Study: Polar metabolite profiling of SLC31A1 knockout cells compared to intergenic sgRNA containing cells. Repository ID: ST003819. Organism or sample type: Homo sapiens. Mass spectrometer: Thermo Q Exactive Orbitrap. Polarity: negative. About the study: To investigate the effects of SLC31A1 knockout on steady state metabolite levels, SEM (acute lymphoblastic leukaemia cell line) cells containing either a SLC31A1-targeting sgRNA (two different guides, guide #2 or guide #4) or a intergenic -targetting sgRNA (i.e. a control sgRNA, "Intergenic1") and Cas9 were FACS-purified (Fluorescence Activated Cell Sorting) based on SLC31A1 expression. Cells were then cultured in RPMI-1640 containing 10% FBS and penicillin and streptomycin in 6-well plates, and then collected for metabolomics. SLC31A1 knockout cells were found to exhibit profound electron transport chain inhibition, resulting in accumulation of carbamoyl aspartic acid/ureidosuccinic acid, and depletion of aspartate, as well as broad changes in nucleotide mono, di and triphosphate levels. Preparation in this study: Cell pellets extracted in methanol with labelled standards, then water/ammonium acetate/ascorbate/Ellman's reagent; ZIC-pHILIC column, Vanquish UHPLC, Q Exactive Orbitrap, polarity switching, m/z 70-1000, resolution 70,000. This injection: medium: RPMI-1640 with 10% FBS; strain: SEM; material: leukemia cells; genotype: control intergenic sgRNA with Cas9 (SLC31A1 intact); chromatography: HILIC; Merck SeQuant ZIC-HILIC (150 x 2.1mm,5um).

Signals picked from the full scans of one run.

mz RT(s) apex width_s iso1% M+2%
282.280 94 8.8e5 8 18 -
863.572 94 7.6e5 14 47 14
722.517 94 4.8e5 21 - -
892.577 94 4.4e5 18 55 -
776.563 94 4.0e5 14 - -
746.516 94 3.2e5 18 - -
326.270 94 2.9e5 7 - -
284.296 94 2.8e5 7 - -
298.275 94 2.5e5 7 - -
766.546 95 1.7e6 24 46 29
434.309 95 8.7e5 9 26 -
764.529 95 7.6e5 20 54 -
790.551 95 6.6e5 15 - -
742.542 95 6.5e5 31 53 -
473.282 95 6.1e5 9 27 -
697.295 95 5.7e5 8 38 -
536.504 95 5.6e5 9 50 -
842.562 95 5.4e5 16 - -
871.596 95 4.8e5 20 - -
774.550 95 4.0e5 15 - -
698.562 95 3.5e5 13 41 -
867.565 95 2.7e5 10 - -
353.216 95 2.6e5 10 - -
239.060 95 2.0e5 8 - -
792.544 96 1.5e6 25 43 -
868.577 96 9.0e5 14 58 -
894.591 96 4.3e5 12 59 -
328.184 96 3.5e5 10 - -
381.247 96 3.2e5 8 21 -
896.604 96 3.0e5 12 - -
300.291 96 2.9e5 7 - -
367.231 96 2.7e5 8 - -
646.617 96 1.8e5 7 - -
720.502 96 1.7e5 10 - -
846.594 98 2.5e6 26 - -
750.550 98 1.1e6 29 50 -
794.558 98 6.1e5 17 - -
311.188 98 3.5e5 5 - -
806.560 98 3.4e5 19 - -
716.527 98 2.8e5 12 - -
